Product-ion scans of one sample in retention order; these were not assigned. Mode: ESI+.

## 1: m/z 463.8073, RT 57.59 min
strong (>30%): 360.9580 431.0470
medium (5-30%): 72.9041 90.9570 93.1130 148.8421 167.0751 168.9521 210.2611 225.0261 340.8100 342.9390 345.0670 358.7820 359.1901 360.2250 446.1221
weak (<5%): 447.1131

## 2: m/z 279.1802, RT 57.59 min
strong (>30%): 56.9481 72.9550 90.9801 265.0530 267.0450
medium (5-30%): 54.9530 71.0290 80.9600 83.0981 95.0920 109.0540 121.0440 123.0560 149.9700 151.0040 209.0091 225.1851 228.9911

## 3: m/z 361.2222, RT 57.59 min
strong (>30%): 57.0111 95.0701 98.9831 105.0011 111.0611 115.0600 129.0071 163.0001 185.0980 189.0260 220.0410 237.0841 251.0410 290.9621 301.1461 343.1201
medium (5-30%): 85.1000 303.2520

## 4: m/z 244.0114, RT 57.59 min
strong (>30%): 54.9320 83.1020 112.0330 159.9630 215.9971
medium (5-30%): 58.0151 73.0480 84.9690 102.8980 115.9310 116.9790 129.9860 131.9651 157.9511 161.8700 188.0230 226.1440 234.0010

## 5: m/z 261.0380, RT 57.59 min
strong (>30%): 57.0591 148.9680 159.9641 169.9590 215.7520 216.0750 219.0110
medium (5-30%): 54.9800 112.9391 114.0261 117.0140 121.1000 141.9280 171.9500 187.9891 215.0441 233.8970 243.9150

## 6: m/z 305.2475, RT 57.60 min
strong (>30%): 69.0291 111.1100
medium (5-30%): 80.9890 99.0580 113.0990 159.9030 215.0221
weak (<5%): 57.0810 72.9400 87.9901 108.9950 110.0630 143.0871 218.9820 241.9900 257.9321 276.1360 286.9570

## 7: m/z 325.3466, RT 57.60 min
strong (>30%): 56.9960 69.0290 71.0391 83.0870 97.0161 110.9880 172.9810
medium (5-30%): 95.0560 99.1121 115.1300 120.9870 122.8930 135.1111 165.1280 178.9511 241.2471 295.2671 307.1930

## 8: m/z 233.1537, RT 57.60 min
strong (>30%): 56.9470 58.8890 84.9290 95.0560 118.9540 144.8950 158.9131 163.1170 172.9880 177.0010 186.9401 205.2300 215.1650 216.9820 218.9590
medium (5-30%): 107.0360 135.1000 171.1310

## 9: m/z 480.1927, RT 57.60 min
strong (>30%): 148.9860 150.8950 222.0501 223.0530 224.9470 225.2550 227.2840 240.9430 297.1841 299.0760 303.1540 371.1871 372.9880
medium (5-30%): 107.9801 130.1650 221.0261 300.8151 385.7980

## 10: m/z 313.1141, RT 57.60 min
strong (>30%): 54.8961 81.0891 91.0491 149.0320 149.9580 225.1071
medium (5-30%): 99.0460 225.8950
weak (<5%): 56.9260 79.0370 99.9761 125.1290 153.0950 226.9191 228.0121

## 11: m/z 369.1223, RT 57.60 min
strong (>30%): 73.0220 91.0601 101.1410 110.9720 129.0530 284.9570 286.0381 355.9850
medium (5-30%): 74.0641 92.0910 112.0130 129.9890 147.0271 148.0490 148.9800 149.9640 166.9330 302.0551

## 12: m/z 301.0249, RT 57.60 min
strong (>30%): 126.0480 216.0270 241.9900 254.9731 260.0031 283.1020
medium (5-30%): 68.9420 95.0100 99.0790 111.0240 113.0710 158.9720 185.1560 211.0790 213.2611 215.1000 229.0771 256.9901

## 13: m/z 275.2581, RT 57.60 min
strong (>30%): 44.9070 57.0240 69.0110 89.0411 105.0440 134.9560 137.1630 141.0831 148.8410 159.0801 173.1590 186.9230 193.1610 197.0470 201.1501 215.2081 255.8151 257.2531

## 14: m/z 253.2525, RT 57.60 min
strong (>30%): 56.9841 98.9751 109.1361 141.0570 179.0820 197.1370
medium (5-30%): 58.9730 66.9581 69.0350 71.0420 80.9980 85.0391 95.1190 97.0470 107.1350 123.1181 229.1030 235.1261

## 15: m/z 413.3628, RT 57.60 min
strong (>30%): 56.9380 71.0540 85.0920 188.8861 301.2230
medium (5-30%): 85.9370 101.0180 110.9981 114.9400 129.0270 139.0881 183.9470 210.2270 313.1970 325.1000 328.2961 329.1471 394.0171

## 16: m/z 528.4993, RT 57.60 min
strong (>30%): 102.1190
medium (5-30%): 56.9651 84.9790 86.9621 90.8880 101.0430 129.1051 147.1230 194.0560 283.0450 340.1930 401.0090 412.0401 448.4580 452.9980 465.5270 510.2410 511.7720

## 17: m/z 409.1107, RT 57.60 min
strong (>30%): 228.9860 270.9720
medium (5-30%): 57.0330 83.0670 100.9630 111.1220 153.0641 166.8311 210.8580 230.7550 243.8470 349.0190
weak (<5%): 85.1100 99.0500 170.1790 183.0690 313.1620 391.0330

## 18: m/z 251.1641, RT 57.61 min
strong (>30%): 56.9660 58.9970 98.9840 195.8461 224.1301 235.1661
medium (5-30%): 59.9630 84.9110 95.9590 100.9970 118.0630 121.0400 149.9540 153.9621 176.1580 196.2141 208.0220 229.0520

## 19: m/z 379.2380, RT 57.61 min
strong (>30%): 231.9710 249.8970 250.2391 337.0161
medium (5-30%): 95.1180 101.0890 101.9571 134.9010 221.1361 231.0281 233.0661 240.0430 250.8410 256.1350 305.0201 317.2121 344.7400 351.2350

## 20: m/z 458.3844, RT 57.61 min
strong (>30%): 108.9410 127.1050 203.0540
medium (5-30%): 152.9910 197.1151 291.7170 300.1591 300.8570 306.8730 313.7820 326.1220 342.2750 348.8570 383.2130 387.2700 422.0291 423.0390 423.3720

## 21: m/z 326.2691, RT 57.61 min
strong (>30%): 99.0360
medium (5-30%): 66.9551 153.0750 174.8900 233.0260 251.0940
weak (<5%): 56.9050 85.0730 87.9871 113.0610 137.1020 152.0101 171.0520 215.0750 226.8530 227.9440 229.0800 309.1590

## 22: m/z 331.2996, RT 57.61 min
strong (>30%): 99.0330
medium (5-30%): 73.0100 81.0451 82.9920 117.0310
weak (<5%): 56.9210 84.0990 91.0431 92.1290 95.0671 161.0000 171.0620 174.9770 203.1880 224.0320 229.2381 238.9550 284.9571

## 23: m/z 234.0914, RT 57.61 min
strong (>30%): 110.9720 154.9910 173.0641 217.1160
medium (5-30%): 56.8980 82.9710 89.0090 93.0100 99.1081 100.9710 129.0520 195.9030 198.9690 216.0080
weak (<5%): 100.0640 117.1391 146.8330 214.0121

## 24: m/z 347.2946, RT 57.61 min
strong (>30%): 56.9431 68.9610 89.0611 98.9881 109.0960 134.9770 149.0640 153.0161 157.0670 182.1571 185.0321 190.0520 200.1700 205.2300 247.2720 271.1631 313.1730 329.1490

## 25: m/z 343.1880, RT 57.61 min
strong (>30%): 73.0660 91.0820 105.0210 163.0341
medium (5-30%): 56.9440 69.0911 70.9830 73.9770 75.0651 93.0531 99.0030 101.0670 114.9930 123.0950 220.0141 253.1550 325.2001 326.7601

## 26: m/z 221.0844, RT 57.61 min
strong (>30%): 149.0230
medium (5-30%): 73.0010 74.9960 91.0891 92.9521 177.0070 209.0291
weak (<5%): 74.0500 81.0220 89.0030 92.0610 95.1130 121.0470 123.0220 135.0020 139.0430 162.9821 205.2250

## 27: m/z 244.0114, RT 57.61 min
strong (>30%): 68.9990 115.0820 161.9940 217.9560
medium (5-30%): 97.0551 112.0780 113.9731 131.9760 133.9320 145.8510 159.9731 161.0000 162.9780 164.0000 172.0420 215.9290 219.8410 235.8060

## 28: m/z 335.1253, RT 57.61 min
strong (>30%): 120.9951 149.0030
medium (5-30%): 56.9760 84.9160 87.9111 91.0470 105.0861 113.9000 116.0101 123.0630 130.9020 133.1310 195.2050 230.9900 241.0990 288.8281 307.0550 316.9351

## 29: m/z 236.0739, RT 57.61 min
strong (>30%): 56.9361 94.9940 141.0190 179.1680 180.1501 219.0070
medium (5-30%): 55.9100 57.9390 71.0061 76.9361 101.9721 104.0390 105.0780 115.0331 133.0980 158.9941 175.2051 193.9740

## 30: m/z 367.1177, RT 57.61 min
strong (>30%): 226.0640 243.9510
medium (5-30%): 58.9190 84.9720 243.2171
weak (<5%): 56.8890 102.9760 196.9020 251.0870 268.9651 295.8590

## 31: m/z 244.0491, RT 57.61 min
strong (>30%): 54.9691 83.1100 112.0250 159.9411 215.9830
medium (5-30%): 73.0230 84.8840 102.8580 115.9330 117.0250 129.9901 131.9580 157.9670 162.0181 169.9131 213.8140 226.0960 233.8500

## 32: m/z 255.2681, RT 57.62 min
strong (>30%): 54.9640 57.0090 69.0421 83.0860 98.9430 114.1030
medium (5-30%): 66.9930 71.0460 85.0121 95.0570 97.1030 109.0310 111.1360 125.0360 137.0860 142.0150 199.0770 237.1021

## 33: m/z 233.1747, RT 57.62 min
strong (>30%): 56.9410 58.9750 68.9830 84.9480 95.0860 99.0091 118.9430 133.0221 145.0060 159.0821 162.9230 173.0181 177.1201 186.9000 190.9600 194.8800 215.2091 218.8600

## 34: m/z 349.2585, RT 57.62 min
strong (>30%): 147.1280 229.0010
medium (5-30%): 56.9460 98.9870 119.0791 148.8991 271.1641 332.1911
weak (<5%): 59.0050 84.9480 89.0230 161.0331 189.0660 260.0741 263.2780 264.8680 266.9230 331.2360

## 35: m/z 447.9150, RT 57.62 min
strong (>30%): 91.0041 99.0130 208.9300 210.8550 320.7471 361.9980
medium (5-30%): 73.0650 99.9461 149.0750 151.0170 166.9240 223.1440 224.9360 343.9800 358.8860 360.0910 361.3230 430.1000

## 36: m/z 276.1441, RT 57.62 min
strong (>30%): 99.0340
medium (5-30%): 85.0450 94.8640 105.0620 109.0381 123.0891 135.0851 138.0440 178.0640 196.9380 204.0170 216.1940 217.1371 222.1250 223.2500 241.3031
weak (<5%): 183.8020 253.1150

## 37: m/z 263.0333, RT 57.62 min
strong (>30%): 57.0410 105.0320 134.9061 144.9230 160.8650 163.0240 203.1151 216.9040 219.0351 245.0350
medium (5-30%): 80.9150 83.0450 85.1180 101.1030 113.0681 114.0951 137.0940 234.9981

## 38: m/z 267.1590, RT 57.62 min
strong (>30%): 56.9340 84.9410 95.0680 99.0680 151.0401 230.9570 244.0200 249.0040
medium (5-30%): 54.9670 68.9990 81.0680 121.0530 123.1290 133.0770 163.0721 213.0451 224.9931 225.9741

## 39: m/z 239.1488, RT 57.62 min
strong (>30%): 95.0750 109.0920 237.0590
medium (5-30%): 56.9870 58.9870 69.0041 105.0221 107.0451 111.0920 121.1121 123.0080 134.9540 149.1270 158.9461 160.9751 162.9781 177.1180 181.0490

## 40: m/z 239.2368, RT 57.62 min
strong (>30%): 44.9371 73.0501 89.0360 91.0210 104.9081 221.1490
medium (5-30%): 57.0170 58.9360 66.9630 80.9520 95.0401 123.1050 133.0620 148.9740 163.1070 178.9710 193.1230 211.1690

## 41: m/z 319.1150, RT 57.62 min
strong (>30%): 98.9581 120.9720
medium (5-30%): 71.0850 75.0420 97.0881 113.0460 113.9941 123.1610 175.0660 177.0570 217.0881 225.0680 241.1201 243.0191 259.1680 272.8851 291.1301 301.0230

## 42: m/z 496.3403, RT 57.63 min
strong (>30%): 104.0451 184.0840
medium (5-30%): 69.9950 86.0470 133.1440 169.9400 225.2650 250.9950 331.9200 349.0620 355.2000 383.0550 384.1580 386.9470 411.1460 437.1461 453.1890 478.1470

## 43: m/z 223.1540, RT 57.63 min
strong (>30%): 148.9870
medium (5-30%): 73.0490 75.0650 91.0471 93.1171 209.0120
weak (<5%): 44.9850 56.9230 68.9420 74.0380 107.0450 120.9591 125.0000 134.9900 177.1030

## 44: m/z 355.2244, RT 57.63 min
strong (>30%): 72.9731 91.0330 284.9861
medium (5-30%): 269.0440
weak (<5%): 57.0041 70.9200 74.9060 93.0340 94.9230 337.0830

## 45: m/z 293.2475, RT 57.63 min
strong (>30%): 101.0930
medium (5-30%): 56.9180 58.9690 83.0100 106.9970 109.0051 122.9990 135.0831 148.8651 237.0230 275.1161
weak (<5%): 84.9860 102.0690 133.0350 155.0231 159.1290 181.0650 209.0161

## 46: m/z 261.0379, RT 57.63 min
strong (>30%): 99.0080 159.8551 162.9351 202.2450 216.9380 220.1021 244.0821 245.0101
medium (5-30%): 84.0590 112.0340 125.9480 131.8970 144.8460 160.9850 187.9371 204.1101 215.8460 216.1670

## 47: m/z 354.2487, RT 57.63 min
strong (>30%): 58.9650 86.9790 101.0830
medium (5-30%): 56.9711 86.0341 99.0370 100.1051 142.1410 147.8401 152.1020 156.9481 163.0291 230.7980 243.8781 251.8171 307.8080 308.1740 337.1251

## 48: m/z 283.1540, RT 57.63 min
strong (>30%): 88.0530 142.0361
medium (5-30%): 54.9621

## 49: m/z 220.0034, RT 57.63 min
strong (>30%): 95.0661 96.0010 141.9150
medium (5-30%): 76.9821 105.1010 115.0511 118.9700 132.0241 133.0351 135.9620 140.9260 148.9391 160.0210 161.9970 177.8770 202.1420 204.0250 205.1900

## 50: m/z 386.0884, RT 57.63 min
strong (>30%): 218.9771 222.1100 224.9881 226.0330 240.0490 244.9751 262.9900 300.0210
medium (5-30%): 72.9450 91.1210 149.0590 162.9260 167.0311 217.0650 221.0591 228.0040 239.0910 296.0700

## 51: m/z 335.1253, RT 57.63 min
strong (>30%): 56.9850 70.9310 81.0510 88.9210 117.0230 122.0251 134.9930 148.8590 149.8841 171.1561 183.9571 195.0741 210.1700 217.1231 263.0670 263.8500 312.7690 318.2961

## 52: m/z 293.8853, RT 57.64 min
strong (>30%): 57.0290 100.9780 156.9870 160.9990 164.0331 198.8011 203.0900 221.1671 237.9480
medium (5-30%): 57.9620 84.9240 150.0690 202.1750 205.1070 214.8441 222.0461 232.9330 288.8811

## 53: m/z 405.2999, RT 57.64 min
strong (>30%): 71.0881 149.0050 222.0421 223.0060 224.0740 225.0801 225.9121 227.0291 227.9200 241.0580 241.9880 296.1541 298.1461 301.9340
medium (5-30%): 228.9231 239.0221 300.3380 372.1540

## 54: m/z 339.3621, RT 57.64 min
strong (>30%): 57.0520 68.9880 83.0330
medium (5-30%): 81.0380 100.9681 109.0051 128.8961 169.1960 219.1850 223.1811 226.2101 243.9421 247.2901 255.2311 257.2141 265.2300 271.1481 311.2930

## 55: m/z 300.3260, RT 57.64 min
strong (>30%): 57.0221 71.0650 97.0751 281.9781
medium (5-30%): 54.9210 69.0501 83.0140 84.9621 85.9880 88.0141 111.0761 122.9711 136.1120 136.9360 150.9581 205.1880 210.9710 277.1320

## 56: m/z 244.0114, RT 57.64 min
strong (>30%): 54.9010 56.9481 95.0390 109.0400 115.1290 118.9750 120.9531 135.0460 145.0680 147.0251 149.0760 157.0830 158.9511 161.9541 163.0030 177.0670 219.0630 223.9850

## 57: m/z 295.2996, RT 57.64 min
strong (>30%): 225.1120
medium (5-30%): 73.0350 91.0790 226.9810
weak (<5%): 229.0160

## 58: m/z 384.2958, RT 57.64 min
strong (>30%): 58.9901 117.0490
medium (5-30%): 57.0180 66.9350 71.0130 72.0560 83.0590 87.9740 98.0880 110.8900 145.0480 170.1820 174.9631 183.9511 237.8430 239.1430 243.0730 285.1860

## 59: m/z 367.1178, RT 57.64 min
strong (>30%): 101.0480
medium (5-30%): 59.0041 226.9060 244.1530 245.0620 350.1620
weak (<5%): 87.0340 97.1200 98.1190 99.1250 130.8281 225.9490 239.1970 243.8480 294.0041 322.0520 326.7171 334.9101

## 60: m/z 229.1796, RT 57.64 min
strong (>30%): 69.0180 100.0810 108.0510
medium (5-30%): 57.0290 66.9561 70.9860 72.9470 83.0320 88.0711 95.0680 105.0160 109.0871 114.0460 115.0810 123.0540 131.0870 151.0251 201.1400

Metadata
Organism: Homo sapiens
MS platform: Orbitrap Eclipse
This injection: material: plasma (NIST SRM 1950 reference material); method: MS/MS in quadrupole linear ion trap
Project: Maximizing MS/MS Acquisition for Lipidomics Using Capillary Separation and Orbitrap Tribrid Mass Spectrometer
